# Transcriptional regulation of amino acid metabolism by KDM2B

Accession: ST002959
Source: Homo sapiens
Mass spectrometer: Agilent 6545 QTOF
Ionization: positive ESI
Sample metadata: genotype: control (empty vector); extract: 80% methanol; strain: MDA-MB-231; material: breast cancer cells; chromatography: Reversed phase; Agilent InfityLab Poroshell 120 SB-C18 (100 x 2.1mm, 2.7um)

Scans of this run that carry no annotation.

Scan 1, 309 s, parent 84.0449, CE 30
55.055:2 56.050:18 56.966:1 71.952:1 84.045:100

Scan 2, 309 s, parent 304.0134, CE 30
55.935:7 130.065:100 131.073:20 132.080:9 144.080:7 159.091:6 217.989:9 218.996:6 234.992:5 244.007:7 260.000:5 264.019:7 277.029:21 287.999:7

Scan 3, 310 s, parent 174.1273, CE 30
72.938:16 88.022:100 90.948:7 113.964:33 127.076:4 130.033:93 130.981:5 131.974:7 132.080:6 141.958:18 159.013:55 160.014:13 161.009:7 174.127:88

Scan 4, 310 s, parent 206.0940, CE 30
132.080:2 144.080:6 146.061:41 147.064:6 159.091:6 170.061:2 188.070:100 189.075:21

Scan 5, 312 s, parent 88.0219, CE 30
56.050:3 68.050:3 69.071:8 70.066:100 72.999:9

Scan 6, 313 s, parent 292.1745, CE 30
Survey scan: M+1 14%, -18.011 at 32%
86.960:48 97.928:48 149.023:100 174.826:55 190.125:48 248.786:56

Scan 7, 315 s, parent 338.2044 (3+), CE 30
86.097:64 112.087:24 160.043:18 175.118:83 270.191:21 313.709:30 332.529:33 338.207:100 387.198:53 409.266:44 419.749:49 420.246:18 428.756:39 474.233:24

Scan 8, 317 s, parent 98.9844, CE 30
55.055:1 58.030:1 70.066:1 71.050:2 81.071:1 82.030:1 83.013:1 98.984:100

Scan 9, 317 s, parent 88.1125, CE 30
56.050:3 68.050:2 69.071:2 70.066:100 72.045:2 72.999:8

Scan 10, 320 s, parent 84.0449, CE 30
55.055:1 56.050:19 56.966:1 84.045:100

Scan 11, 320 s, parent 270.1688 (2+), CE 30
57.071:22 69.071:46 70.066:100 71.086:18 83.086:32 97.102:31 127.086:64 133.087:18 136.062:28 207.124:14 241.659:33 253.168:25 272.174:19 385.253:92

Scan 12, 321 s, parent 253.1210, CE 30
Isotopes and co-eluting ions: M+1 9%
56.050:5 98.061:9 98.984:6 103.039:2 144.065:100 145.070:3 166.052:10 190.053:10 197.117:2 208.063:25

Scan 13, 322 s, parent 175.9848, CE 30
74.938:3 86.007:2 88.022:100 89.025:3 114.957:15 115.964:8 116.972:7 117.980:15 130.033:89 131.036:5 132.967:6 143.959:4 161.009:4 161.971:5

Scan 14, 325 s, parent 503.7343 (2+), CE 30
71.789:6 84.081:7 128.288:4 129.102:10 136.076:100 137.078:5 180.276:4 213.123:4 226.118:6 243.145:8 299.141:22 310.177:8 415.803:5 663.309:4

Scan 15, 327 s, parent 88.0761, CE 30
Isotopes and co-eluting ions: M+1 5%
56.051:1 68.050:1 69.071:1 70.066:26 72.999:2 88.076:100

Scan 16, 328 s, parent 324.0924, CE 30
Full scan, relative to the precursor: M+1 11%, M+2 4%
61.012:24 75.027:2 103.021:7 113.041:3 136.062:6 141.036:3 161.044:3 188.044:14 189.038:100 190.043:2 238.076:4 324.095:8

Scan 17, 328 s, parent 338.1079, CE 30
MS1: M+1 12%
61.012:40 75.027:7 103.022:9 126.060:4 127.057:16 136.062:10 155.051:5 171.028:2 175.060:6 202.059:16 203.054:100 204.057:5 238.076:2 338.107:4

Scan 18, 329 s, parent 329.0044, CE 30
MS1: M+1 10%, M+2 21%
98.984:100 136.062:35 137.066:2 143.017:5 174.993:9 176.990:4 296.081:6

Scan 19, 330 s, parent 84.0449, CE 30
55.055:2 56.050:20 56.966:1 71.952:1 84.045:100

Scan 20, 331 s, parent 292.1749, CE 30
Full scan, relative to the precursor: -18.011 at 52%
53.069:34 84.045:52 88.076:34 134.839:35 136.076:96 149.023:70 152.945:35 182.082:94 193.124:36 247.109:100

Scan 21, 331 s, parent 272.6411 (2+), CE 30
71.488:14 84.081:48 119.049:36 120.081:40 129.103:70 136.076:100 147.043:21 161.097:12 166.087:15 230.908:12 258.903:15 340.783:8 358.079:8 381.219:19

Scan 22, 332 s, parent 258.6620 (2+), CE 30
70.672:9 84.081:6 120.081:100 121.085:6 166.087:13 235.659:23 240.170:7 250.150:8 258.662:22 306.216:13 334.214:14 351.238:19 369.246:38 370.251:8

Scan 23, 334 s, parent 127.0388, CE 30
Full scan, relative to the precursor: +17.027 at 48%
81.071:5 82.066:7 83.086:4 84.082:4 109.029:8 127.039:100

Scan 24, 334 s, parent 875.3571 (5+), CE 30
341.111:44 489.274:53 528.154:42 894.415:49 923.415:72 923.761:77 966.433:84 984.140:42 989.786:81 990.141:64 990.436:100 1033.128:55 1033.474:40 1033.821:51

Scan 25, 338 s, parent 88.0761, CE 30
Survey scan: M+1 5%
56.050:1 68.050:1 69.071:1 70.066:26 72.045:1 72.999:2 88.076:100

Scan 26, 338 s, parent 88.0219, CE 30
56.051:4 68.050:2 69.071:5 70.066:100 72.999:9

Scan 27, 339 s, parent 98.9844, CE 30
55.055:2 57.034:1 70.066:2 71.050:2 72.045:1 80.974:1 83.086:1 98.984:100

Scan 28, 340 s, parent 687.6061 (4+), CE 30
519.299:46 683.849:30 779.411:39 787.901:100 788.404:79 788.908:48 789.413:29 895.482:29 905.425:73 1018.513:35 1107.322:29 1119.585:60 1248.614:43 1249.619:31

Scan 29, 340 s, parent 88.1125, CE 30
56.051:3 68.050:3 69.071:2 70.066:100 71.069:2 72.045:3 72.999:8

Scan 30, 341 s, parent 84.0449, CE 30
55.055:2 56.050:19 67.055:1 71.953:1 84.045:100

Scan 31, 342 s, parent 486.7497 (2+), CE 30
72.082:100 86.097:27 102.056:32 166.087:18 173.092:33 267.101:26 290.677:19 304.168:36 340.205:33 395.226:21 470.272:38 607.333:87 706.390:37 959.546:19

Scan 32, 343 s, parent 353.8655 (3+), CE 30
86.097:41 110.072:51 120.081:100 136.076:51 166.087:39 233.127:31 289.510:20 303.700:33 317.700:44 377.213:18 433.759:53 434.256:31 473.754:16 497.327:15

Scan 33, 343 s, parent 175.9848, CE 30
74.938:3 84.961:4 86.007:3 88.022:100 89.026:4 114.957:18 115.964:9 116.973:6 117.980:14 130.033:96 131.036:6 132.967:7 161.009:4 161.971:5

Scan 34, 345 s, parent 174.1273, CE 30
72.938:22 88.022:100 90.948:10 97.969:6 113.964:42 116.967:6 127.076:6 130.033:94 131.974:10 141.959:19 159.013:67 160.014:16 161.009:7 174.127:89

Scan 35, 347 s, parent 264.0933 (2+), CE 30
84.045:38 103.040:38 120.081:21 130.051:21 131.050:23 145.086:42 146.096:44 169.087:100 179.049:25 183.103:32 192.102:71 209.574:19 229.108:20 233.059:19

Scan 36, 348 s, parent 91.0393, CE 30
59.031:13 65.039:4 70.066:9 71.017:4 72.082:100 73.046:8 77.041:5 91.039:39

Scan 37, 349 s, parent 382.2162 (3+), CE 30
84.082:11 86.097:30 86.428:8 105.294:7 109.979:8 120.081:100 122.344:8 137.291:8 141.102:9 226.154:10 233.164:34 325.700:10 338.172:11 372.723:10

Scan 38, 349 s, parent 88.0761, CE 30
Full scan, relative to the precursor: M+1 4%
56.050:1 68.050:1 69.071:1 70.066:24 72.999:2 88.076:100

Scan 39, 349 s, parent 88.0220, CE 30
56.051:4 68.050:2 69.071:6 70.066:100 72.999:9

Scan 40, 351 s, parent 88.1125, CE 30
56.051:4 68.050:3 69.071:3 70.066:100 72.045:3 72.999:9

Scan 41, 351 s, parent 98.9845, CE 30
55.055:1 58.029:1 70.066:1 71.050:2 82.030:1 83.086:1 98.984:100

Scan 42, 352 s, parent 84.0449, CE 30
55.055:2 56.050:19 84.045:100

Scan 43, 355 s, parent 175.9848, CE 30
84.960:3 86.007:3 88.022:100 89.026:3 114.957:18 115.964:10 116.972:8 117.980:15 130.033:85 131.036:7 132.967:8 143.959:3 161.009:5 161.971:5

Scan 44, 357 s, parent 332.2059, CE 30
72.082:34 83.060:32 88.076:37 98.984:100

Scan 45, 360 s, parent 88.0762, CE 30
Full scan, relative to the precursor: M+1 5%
56.051:1 68.050:1 69.071:1 70.066:27 72.999:3 88.076:100

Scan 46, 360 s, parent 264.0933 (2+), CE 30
70.295:23 84.045:35 103.039:20 120.081:100 130.049:23 145.086:25 146.098:49 162.022:14 169.087:83 179.049:30 183.103:26 192.102:60 232.578:24 233.059:16

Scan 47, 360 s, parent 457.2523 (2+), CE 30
70.066:12 72.082:16 86.097:100 102.055:11 129.102:25 183.112:43 201.122:52 211.108:11 226.119:26 298.141:22 315.164:80 316.169:13 443.260:13 572.305:20

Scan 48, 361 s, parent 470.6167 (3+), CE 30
129.102:100 136.076:35 157.134:44 165.057:27 182.082:34 207.921:18 242.760:19 268.164:26 269.112:20 271.986:18 284.270:20 368.628:19 719.864:19 732.239:21

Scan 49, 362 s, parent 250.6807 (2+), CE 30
70.687:15 86.097:100 98.984:51 109.066:8 127.076:8 145.086:8 169.087:56 170.090:8 175.120:26 187.096:24 199.181:12 215.093:13 274.186:33 387.269:31

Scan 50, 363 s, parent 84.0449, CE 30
55.055:2 56.050:19 56.966:1 84.045:100

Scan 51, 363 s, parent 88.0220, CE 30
56.050:4 68.050:3 69.071:5 70.066:100 72.999:10

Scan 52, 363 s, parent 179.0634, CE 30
88.022:4 105.034:74 116.953:2 119.975:2 179.063:100

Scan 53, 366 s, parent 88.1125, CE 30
56.050:4 68.050:2 69.071:2 70.066:100 71.069:3 72.045:3 72.999:9

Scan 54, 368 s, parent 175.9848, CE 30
84.960:3 86.007:3 88.022:100 89.026:3 114.957:16 115.964:7 116.973:7 117.980:13 130.033:87 131.036:6 132.967:6 143.959:3 161.009:3 161.971:3

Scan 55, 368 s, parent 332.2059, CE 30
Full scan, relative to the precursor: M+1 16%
88.076:61 98.984:100 317.286:26

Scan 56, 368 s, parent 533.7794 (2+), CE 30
74.061:18 84.081:37 87.056:20 129.102:11 136.076:100 165.054:23 182.082:30 216.100:16 262.072:12 279.100:16 315.168:12 443.261:15 542.329:19 613.368:11

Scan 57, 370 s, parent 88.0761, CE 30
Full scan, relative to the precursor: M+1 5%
56.050:1 69.071:1 70.066:27 72.999:2 88.076:100

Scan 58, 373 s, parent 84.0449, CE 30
55.055:5 56.050:20 71.953:1 84.045:100

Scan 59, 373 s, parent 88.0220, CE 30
56.051:3 68.050:2 69.071:5 70.066:100 72.999:8

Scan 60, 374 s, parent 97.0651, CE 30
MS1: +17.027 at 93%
53.976:4 55.055:9 60.892:4 67.055:5 68.050:4 69.071:13 70.066:4 79.055:13 97.066:100

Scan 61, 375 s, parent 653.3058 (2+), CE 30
102.055:28 148.060:38 215.102:15 245.076:27 263.090:51 686.371:37 815.414:34 916.466:29 944.458:100 945.471:38 1015.541:39 1016.535:16 1043.525:14 1158.573:12

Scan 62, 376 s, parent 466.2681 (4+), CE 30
129.103:100 130.086:21 147.113:17 539.988:14 637.362:14 672.890:14 673.387:13 686.878:18 687.391:17 695.896:22 696.384:13 696.889:15 731.413:15 795.953:17

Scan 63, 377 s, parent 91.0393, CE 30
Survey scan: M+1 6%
59.031:14 65.039:4 70.066:10 72.082:100 73.046:7 77.041:10 78.004:5

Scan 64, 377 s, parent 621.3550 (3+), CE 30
129.103:100 344.191:13 567.667:14 687.870:15 695.891:56 696.384:27 696.907:14 731.413:29 732.408:17 759.951:24 760.448:29 795.457:71 795.953:34 796.465:20

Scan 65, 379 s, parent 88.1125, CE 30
56.051:3 68.050:3 69.071:3 70.066:100 72.045:3 72.999:9

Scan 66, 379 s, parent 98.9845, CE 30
55.055:1 58.029:1 70.066:1 71.050:2 72.045:1 81.071:1 83.086:1 98.984:100

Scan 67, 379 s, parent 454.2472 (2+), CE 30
69.071:6 84.081:7 86.097:100 129.102:31 136.076:50 204.134:18 244.093:19 249.158:26 278.113:7 315.132:24 317.216:6 407.159:6 478.197:5 631.346:6

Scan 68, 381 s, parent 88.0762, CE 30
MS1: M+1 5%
56.050:1 60.045:1 69.071:1 70.066:23 72.999:2 88.076:100

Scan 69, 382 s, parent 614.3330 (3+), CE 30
136.061:18 199.181:14 214.032:11 570.849:14 571.815:28 628.362:21 628.856:11 676.397:9 684.900:100 685.408:71 685.902:34 742.436:11 783.472:15 797.959:15

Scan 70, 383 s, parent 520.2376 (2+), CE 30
86.097:100 87.188:12 87.795:12 90.056:13 97.734:12 129.104:15 136.076:41 155.928:11 177.086:78 181.357:15 217.595:11 306.831:14 462.166:13 666.121:12

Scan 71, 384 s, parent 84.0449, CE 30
55.055:3 56.050:21 71.952:1 84.045:100

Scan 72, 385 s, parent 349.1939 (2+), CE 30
70.066:100 88.076:18 104.072:15 181.116:40 195.114:19 213.123:14 242.120:26 254.103:16 272.109:48 285.131:15 286.128:78 303.144:22 304.135:100 389.218:34

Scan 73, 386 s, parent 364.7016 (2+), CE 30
69.712:21 70.066:47 116.071:100 120.081:13 152.057:12 240.650:11 284.170:15 307.168:13 351.238:11 470.311:11 541.349:29 613.328:41 614.335:17 631.346:15

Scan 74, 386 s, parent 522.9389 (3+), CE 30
110.072:14 129.102:42 152.058:100 212.103:19 294.182:15 306.251:12 337.195:13 505.279:41 538.054:13 576.321:13 984.052:14

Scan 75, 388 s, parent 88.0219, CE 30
56.050:4 69.071:7 70.066:100 72.999:10

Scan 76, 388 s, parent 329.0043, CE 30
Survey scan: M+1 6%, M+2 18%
70.954:4 87.044:3 98.984:100 174.992:7 176.988:4

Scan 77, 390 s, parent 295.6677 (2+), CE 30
84.082:7 86.097:100 129.102:79 186.124:11 208.882:12 218.867:12 226.894:12 236.878:40 250.893:28 254.888:32 265.872:7 267.881:8 268.902:29 333.191:7

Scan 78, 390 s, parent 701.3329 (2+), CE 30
133.060:97 173.055:22 232.127:42 585.298:100 698.379:34 813.408:93 814.418:32 985.466:77 986.458:28 1042.495:39 1142.553:42 1143.519:25 1170.551:79 1171.546:34

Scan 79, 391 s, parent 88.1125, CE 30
56.050:3 68.050:2 69.071:3 70.066:100 72.045:4 72.999:9

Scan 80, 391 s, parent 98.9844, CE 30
55.055:1 56.050:1 57.035:1 70.066:1 71.050:2 81.071:1 83.086:1 98.984:100

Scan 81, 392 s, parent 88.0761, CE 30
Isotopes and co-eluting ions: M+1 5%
56.050:1 69.071:1 70.066:24 72.999:2 88.076:100

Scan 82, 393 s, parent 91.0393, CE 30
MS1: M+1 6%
59.031:16 70.066:7 72.082:100 73.046:10 77.041:9

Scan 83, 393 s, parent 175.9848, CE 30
74.939:3 84.960:5 86.007:3 88.022:100 114.957:20 115.964:12 116.973:10 117.980:17 130.033:90 131.036:5 132.967:8 143.959:5 161.009:5 161.971:6

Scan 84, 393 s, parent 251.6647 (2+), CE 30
84.081:28 86.097:100 98.984:27 101.107:4 129.102:69 148.060:8 191.178:4 192.102:8 197.165:8 206.118:15 217.106:4 242.187:10 261.145:6 389.236:19

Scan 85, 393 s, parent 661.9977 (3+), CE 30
165.103:100 203.159:26 216.135:81 240.134:27 248.162:40 259.108:33 276.134:82 317.185:24 336.310:26 694.904:31 696.523:27

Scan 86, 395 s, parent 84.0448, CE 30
55.055:2 56.050:20 56.966:1 84.045:100

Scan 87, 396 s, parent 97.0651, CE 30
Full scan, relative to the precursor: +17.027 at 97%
55.055:8 67.055:6 68.050:6 69.071:17 70.066:6 79.055:13 97.065:100

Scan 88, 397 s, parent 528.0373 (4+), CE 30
199.109:47 230.151:48 363.184:42 380.211:49 470.252:45 479.259:61 552.791:55 592.328:65 609.825:48 691.408:48 731.413:54 759.395:76 792.451:100 793.446:47

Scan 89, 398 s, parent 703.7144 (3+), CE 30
230.151:33 363.191:31 366.210:32 414.744:38 465.263:30 470.252:28 592.328:42 609.811:30 691.391:29 731.414:77 759.411:87 792.440:100 793.446:40 1005.567:49

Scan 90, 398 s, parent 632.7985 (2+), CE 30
88.040:37 120.081:91 166.087:40 246.076:71 263.102:86 280.129:47 429.709:40 443.703:39 470.727:44 479.241:100 629.306:72 858.399:36 886.409:93 957.477:57

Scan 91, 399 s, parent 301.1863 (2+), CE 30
71.792:3 86.097:100 87.101:5 89.060:15 133.087:8 157.133:12 271.176:9 283.178:4 288.201:6 304.163:10 375.198:21 417.248:12 488.282:46 489.285:10
